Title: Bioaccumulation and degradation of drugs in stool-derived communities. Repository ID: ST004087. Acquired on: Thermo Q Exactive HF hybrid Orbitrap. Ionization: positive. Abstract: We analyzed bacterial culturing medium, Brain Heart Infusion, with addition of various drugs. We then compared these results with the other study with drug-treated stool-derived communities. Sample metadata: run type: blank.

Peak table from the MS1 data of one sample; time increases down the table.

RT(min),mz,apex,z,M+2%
2.47,111.044,6.3e4,-,-
2.47,160.023,5.3e4,-,-
2.47,212.092,5.2e4,-,-
2.47,345.848,5.0e4,-,-
2.47,328.139,4.5e4,-,-
2.47,382.838,3.6e4,-,-
2.48,64.016,6.4e5,-,-
2.48,146.092,1.4e5,-,-
2.48,168.920,8.7e4,-,-
2.48,149.111,7.5e4,-,-
2.48,314.850,5.7e4,-,-
2.48,199.988,3.7e4,-,-
2.48,173.092,3.2e4,-,-
2.49,118.110,7.7e4,-,-
2.49,261.917,7.6e4,-,-
2.49,230.949,5.7e4,-,-
2.49,105.034,3.9e4,-,-
2.50,209.946,3.3e5,-,-
2.50,253.965,1.6e5,-,-
2.50,381.870,1.5e5,-,-
2.50,263.900,1.4e5,-,-
2.50,212.939,1.1e5,-,-
2.50,89.071,1.1e5,-,-
2.50,254.949,9.7e4,-,-
2.50,304.926,9.3e4,-,-
2.50,132.129,8.3e4,-,-
2.50,487.838,7.9e4,-,-
2.50,470.812,5.8e4,-,-
2.50,120.091,5.6e4,-,-
2.50,303.884,5.2e4,-,-
2.50,162.981,5.0e4,-,-
2.50,153.102,4.6e4,-,-
2.50,281.910,4.5e4,-,-
2.50,145.955,3.1e4,-,-
2.50,320.868,2.9e4,-,-
2.50,122.081,2.4e5,-,-
2.50,62.061,1.4e5,-,-
2.50,118.092,9.7e4,-,-
2.50,167.013,9.5e4,-,-
2.50,280.926,5.8e4,-,-
2.50,187.946,3.3e4,-,-
2.51,215.139,8.3e4,-,-
2.51,82.945,6.3e4,-,-
2.51,134.967,5.6e4,-,-
2.51,196.155,3.6e4,-,-
2.52,248.043,4.0e5,-,-
2.52,125.130,3.5e5,-,-
2.52,194.118,3.4e5,-,-
2.52,162.907,2.6e5,-,-
2.52,226.061,1.7e5,-,-
2.52,80.948,1.6e5,-,-
2.52,289.070,1.5e5,-,-
2.52,293.041,1.3e5,-,-
2.52,129.139,1.2e5,-,-
2.52,395.154,1.1e5,-,-
2.52,267.088,1.1e5,-,-
2.52,118.082,1.0e5,-,-
2.52,271.059,9.4e4,-,-
2.52,99.092,9.3e4,-,-
2.52,118.083,8.6e4,-,-
2.52,155.174,7.1e4,-,-
2.52,112.112,6.2e4,-,-
2.52,214.130,4.6e4,-,-
2.52,227.139,4.4e4,-,-
2.52,169.061,3.7e4,-,-
2.52,118.078,3.3e4,-,-
2.52,88.114,3.1e4,-,-
2.52,131.678,2.6e4,-,-
2.52,203.223,5.7e5,1,-
2.52,299.119,4.7e5,-,-
2.52,164.930,2.8e5,-,-
2.52,316.031,2.7e5,-,-
2.52,107.967,1.6e5,-,-
2.52,132.096,9.7e4,-,-
2.52,250.044,8.8e4,-,-
2.52,62.099,8.1e4,-,-
2.52,186.074,7.6e4,-,-
2.52,156.948,6.0e4,-,-
2.52,79.125,5.7e4,-,-
2.52,331.887,5.4e4,-,-
2.52,62.982,4.9e4,-,-
2.52,165.014,4.4e4,-,-
2.52,213.209,3.2e4,-,-
2.53,306.075,6.2e5,-,-
2.53,216.923,2.9e5,-,-
2.53,238.088,2.6e5,-,-
2.53,374.063,2.5e5,-,-
2.53,384.018,1.8e5,-,-
2.53,218.920,9.6e4,-,-
2.53,128.954,9.5e4,-,-
2.53,232.918,8.8e4,-,-
2.53,250.178,7.7e4,-,-
2.53,132.112,4.9e4,-,-
2.53,361.029,4.7e4,-,-
2.53,81.045,3.4e4,-,-
2.53,212.103,3.3e4,-,-
2.54,442.050,2.0e5,-,-
2.54,243.942,1.4e5,-,-
2.54,510.038,1.3e5,-,-
2.54,452.005,1.3e5,-,-
2.54,214.030,1.1e5,-,-
2.54,587.980,6.7e4,-,-
2.54,261.110,4.4e4,-,-
2.54,213.160,4.1e4,-,-
2.54,385.841,3.6e4,-,-
2.55,304.894,8.1e5,1,26
2.55,242.926,1.9e5,-,-
2.55,140.068,1.5e5,-,-
2.55,198.957,1.1e5,-,-
2.55,442.870,1.1e5,-,-
2.55,310.913,8.9e4,-,-
2.55,264.928,8.9e4,-,-
2.55,302.899,5.9e4,-,-
2.55,175.954,5.3e4,-,-
2.55,174.014,4.7e4,-,-
2.55,376.878,4.2e4,-,-
2.55,498.901,4.7e5,-,-
2.55,372.882,4.3e5,1,29
2.55,440.869,3.8e5,-,-
2.55,184.889,1.9e5,-,-
2.55,164.125,1.5e5,-,-
2.55,214.101,1.4e5,-,-
2.55,634.876,1.3e5,-,-
2.55,252.876,1.3e5,-,-
2.55,109.076,1.3e5,-,-
2.55,238.907,1.1e5,-,-
2.55,420.885,1.1e5,-,-
2.55,352.898,9.1e4,-,-
2.55,378.900,8.5e4,-,-
2.55,131.082,8.4e4,-,-
2.55,488.873,7.3e4,-,-
2.55,281.905,6.5e4,-,-
2.55,308.890,6.3e4,-,-
2.55,353.869,6.2e4,-,-
2.55,536.166,6.2e4,-,-
2.55,100.040,6.0e4,-,-
2.55,230.894,5.4e4,-,-
2.55,447.904,4.8e4,-,-
2.55,644.831,4.8e4,-,-
2.55,132.076,4.6e4,-,-
2.55,228.134,3.9e4,-,-
2.56,430.914,9.4e5,1,-
2.56,566.889,2.4e5,-,-
2.56,166.128,1.7e5,-,-
2.56,236.072,1.6e5,-,-
2.56,198.177,1.5e5,-,-
2.56,77.039,1.3e5,-,-
2.56,702.862,1.3e5,-,-
2.56,540.889,9.7e4,-,-
2.56,608.876,9.2e4,-,-
2.56,148.097,8.1e4,-,-
2.56,214.070,7.5e4,-,-
2.56,349.892,6.8e4,-,-
2.56,105.043,6.2e4,-,-
2.56,179.128,5.5e4,-,-
2.56,379.916,5.2e4,-,-
2.56,245.186,4.6e4,-,-
2.56,150.027,4.6e4,-,-
2.56,229.118,4.5e4,-,-
2.56,196.153,4.5e4,-,-
2.56,132.093,4.4e4,-,-
2.56,105.110,4.3e4,-,-
2.56,559.517,4.3e4,-,-
2.56,197.167,4.0e4,-,-
2.56,368.893,3.8e4,-,-
2.56,252.046,3.2e4,-,-
2.57,185.115,3.5e5,1,77
2.57,508.857,2.0e5,-,-
2.57,320.864,1.3e5,-,-
2.57,203.053,1.2e5,-,-
2.57,388.852,1.1e5,-,-
2.57,300.905,9.0e4,-,-
2.57,576.844,8.9e4,-,-
2.57,298.882,8.6e4,-,-
2.57,472.902,8.5e4,-,-
2.57,406.329,8.3e4,-,-
2.57,233.079,8.2e4,-,-
2.57,132.074,7.3e4,-,-
2.57,284.910,6.8e4,-,-
2.57,456.839,6.6e4,-,-
2.57,482.857,6.4e4,-,-
2.57,115.076,6.0e4,-,-
2.57,550.845,4.6e4,-,-
2.57,269.957,1.3e5,-,-
2.57,414.940,8.6e4,-,-
2.57,214.105,8.5e4,-,-
2.57,141.066,7.5e4,-,-
2.57,83.086,7.5e4,-,-
2.57,69.045,5.1e4,-,-
2.57,114.128,4.9e4,-,-
2.57,363.172,4.0e4,-,-
2.57,160.097,3.6e4,-,-
2.58,210.978,3.9e5,-,-
2.58,133.982,2.4e5,-,-
2.58,346.952,1.3e5,-,-
2.58,278.965,1.1e5,-,-
2.58,214.070,7.9e4,-,-
2.58,335.125,6.4e4,-,-
2.58,176.066,5.8e4,-,-
2.58,240.903,5.5e4,-,-
2.58,432.238,3.9e4,-,-
2.59,288.921,1.8e5,-,-
2.59,236.907,1.3e5,-,-
2.59,356.908,1.1e5,-,-
2.59,105.034,4.6e4,-,-
2.59,151.062,4.3e4,-,-
2.59,168.038,4.3e4,-,-
2.59,587.548,4.1e4,-,-
2.59,214.145,1.1e5,-,-
2.59,193.972,1.1e5,-,-
2.59,142.990,7.7e4,-,-
2.59,118.081,6.7e4,-,-
2.59,181.134,5.6e4,-,-
2.59,167.118,5.0e4,-,-
2.59,160.986,4.8e4,-,-
2.59,384.838,3.7e4,-,-
2.60,132.108,1.1e5,-,-
2.60,294.865,6.0e4,-,-
2.60,368.885,5.9e4,-,-
2.60,86.111,3.8e4,-,-
2.60,174.055,3.7e4,-,-
2.60,81.045,3.5e4,-,-
2.60,187.947,2.8e4,-,-
2.61,156.093,4.5e5,-,-
2.61,382.837,5.0e4,-,-
2.61,151.050,4.7e4,-,-
2.61,282.910,4.4e4,-,-
2.61,172.097,3.5e4,-,-
2.61,207.951,2.7e4,-,-
2.61,242.982,2.6e4,-,-
2.61,169.086,2.2e4,-,-
2.61,214.100,2.1e5,-,-
2.61,218.988,1.6e5,-,-
2.61,277.910,1.3e5,-,-
2.61,196.179,1.1e5,-,-
2.61,187.108,8.3e4,-,-
2.61,470.812,7.0e4,-,-
2.61,287.889,6.5e4,-,-
2.61,195.113,4.0e4,-,-
2.61,178.036,3.3e4,-,-
2.61,212.092,2.7e4,-,-
2.61,130.065,2.7e4,-,-
2.62,214.148,1.3e5,-,-
2.62,328.915,9.5e4,-,-
2.62,418.786,5.9e4,-,-
2.62,196.156,4.5e4,-,-
2.62,680.480,4.1e4,-,-
2.62,140.107,4.1e4,-,-
2.62,121.069,4.1e4,-,-
2.62,198.237,3.3e4,-,-
2.62,152.128,2.9e4,-,-
2.62,193.930,2.8e4,-,-
2.62,252.189,2.6e4,-,-
2.63,138.995,1.8e5,-,-
2.63,196.161,1.5e5,-,-
2.63,198.177,1.5e5,-,-
2.63,132.097,1.3e5,-,-
2.63,381.869,5.9e4,-,-
2.63,174.953,4.6e4,-,-
2.63,310.860,3.9e4,-,-
2.63,261.110,3.7e4,-,-
2.63,242.284,3.6e4,-,-
2.63,213.113,3.4e4,-,-
2.63,538.799,3.4e4,-,-
2.64,113.964,1.4e5,-,-
2.64,355.876,1.1e5,-,-
2.64,261.918,9.8e4,-,-
2.64,234.957,8.1e4,-,-
2.64,236.939,4.9e4,-,-
2.64,314.849,4.6e4,-,-
2.64,199.144,4.4e4,-,-
2.64,140.071,4.1e4,-,-
2.64,304.248,3.9e4,-,-
2.64,213.210,3.4e4,-,-
2.64,145.954,2.8e4,-,-
2.64,196.178,9.5e4,-,-
2.64,134.019,7.6e4,-,-
2.64,132.110,5.0e4,-,-
2.64,142.996,3.6e4,-,-
2.64,220.891,3.4e4,-,-
2.64,185.129,3.2e4,-,-
2.64,249.185,3.2e4,-,-
2.64,153.091,3.1e4,-,-
2.65,273.013,9.1e4,-,-
2.65,196.119,8.4e4,-,-
2.65,98.072,6.3e4,-,-
2.65,170.027,4.1e4,-,-
2.65,512.823,3.9e4,-,-
2.65,123.081,3.7e4,-,-
2.65,151.087,3.6e4,-,-
2.65,123.092,3.3e4,-,-
2.66,100.076,8.8e5,-,-
2.66,132.077,3.3e5,-,-
2.66,77.039,1.6e5,-,-
2.66,239.106,1.1e5,-,-
2.66,565.567,7.2e4,-,-
2.66,176.092,6.5e4,-,-
2.66,213.160,4.7e4,-,-
2.66,165.102,3.8e4,-,-
2.66,536.165,3.4e4,-,-
2.66,86.060,5.4e5,1,-
2.66,329.029,2.9e5,-,-
2.66,263.042,2.7e5,-,-
2.66,132.066,2.1e5,-,-
2.66,241.060,2.0e5,-,-
2.66,375.090,1.6e5,-,-
2.66,244.970,1.3e5,-,-
2.66,94.071,1.2e5,-,-
2.66,92.068,1.2e5,-,-
2.66,306.039,1.2e5,-,-
2.66,397.016,1.1e5,-,-
2.66,251.086,1.0e5,-,-
2.66,229.046,9.6e4,-,-
2.66,236.026,9.1e4,-,-
2.66,453.033,8.5e4,-,-
2.66,265.037,8.5e4,-,-
2.66,266.952,8.2e4,-,-
2.66,284.057,7.2e4,-,-
2.66,245.979,6.8e4,-,-
2.66,255.984,6.5e4,-,-
2.66,197.168,6.4e4,-,-
2.66,174.087,6.3e4,-,-
2.66,205.025,5.8e4,-,-
2.66,443.078,5.2e4,-,-
2.66,384.990,5.1e4,-,-
2.66,139.050,5.0e4,-,-
2.66,373.919,4.9e4,-,-
2.66,261.088,4.3e4,-,-
2.66,231.971,4.3e4,-,-
2.66,213.983,4.2e4,-,-
2.66,112.040,3.6e4,-,-
2.67,175.119,8.7e5,-,-
2.67,192.999,4.5e5,-,-
2.67,256.007,3.5e5,-,-
2.67,147.113,3.0e5,-,-
2.67,234.025,2.9e5,-,-
2.67,330.118,2.1e5,-,-
2.67,239.060,1.8e5,-,-
2.67,269.161,1.4e5,-,-
2.67,261.042,1.3e5,-,-
2.67,285.996,1.2e5,-,-
2.67,204.952,1.1e5,-,-
2.67,243.056,9.8e4,-,-
2.67,307.978,9.7e4,-,-
2.67,285.065,8.8e4,-,-
2.67,196.222,7.9e4,-,-
2.67,280.086,7.8e4,-,-
2.67,381.000,7.3e4,-,-
2.67,371.316,6.7e4,-,-
2.67,212.985,6.3e4,-,-
2.67,306.156,5.7e4,-,-
2.67,128.082,4.0e4,-,-
2.67,118.069,3.8e4,-,-
2.67,126.092,3.2e4,-,-
2.67,171.113,3.1e4,-,-
2.67,228.105,2.8e4,-,-
2.68,214.074,1.0e5,-,-
2.68,194.999,7.8e4,-,-
2.68,406.972,6.7e4,-,-
2.68,196.994,4.9e4,-,-
2.68,149.117,4.5e4,-,-
2.68,178.036,3.7e4,-,-
2.68,282.968,2.0e5,-,-
2.68,333.950,1.2e5,-,-
2.68,216.981,1.1e5,-,-
2.68,287.979,7.8e4,-,-
2.68,132.074,7.5e4,-,-
2.68,350.956,6.6e4,-,-
2.68,171.138,4.3e4,-,-
2.68,309.227,4.1e4,-,-
2.68,95.086,3.7e4,-,-
2.68,163.094,3.2e4,-,-
2.69,215.118,5.8e4,-,-
2.69,164.029,5.6e4,-,-
2.69,112.112,3.9e4,-,-
2.69,213.124,3.8e4,-,-
2.69,150.128,3.3e4,-,-
2.69,142.991,3.0e4,-,-
2.70,139.963,6.7e4,-,-
2.70,118.092,5.9e4,-,-
2.70,98.097,4.5e4,-,-
2.70,69.045,3.6e4,-,-
2.70,155.107,3.6e4,-,-
2.71,113.964,1.9e5,-,-
2.71,77.040,1.4e5,-,-
2.71,203.114,1.2e5,-,-
2.71,97.969,1.0e5,-,-
2.71,151.062,4.9e4,-,-
2.71,254.949,4.9e4,-,-
2.71,305.899,4.2e4,-,-
2.71,140.962,4.0e4,-,-
2.71,261.110,3.9e4,-,-
2.71,134.019,3.0e4,-,-
2.71,209.946,2.6e5,-,-
2.71,214.146,1.3e5,-,-
2.71,172.956,1.3e5,-,-
2.71,134.169,9.0e4,-,-
2.71,372.882,6.6e4,-,-
2.71,368.885,5.3e4,-,-
2.71,306.894,5.2e4,-,-
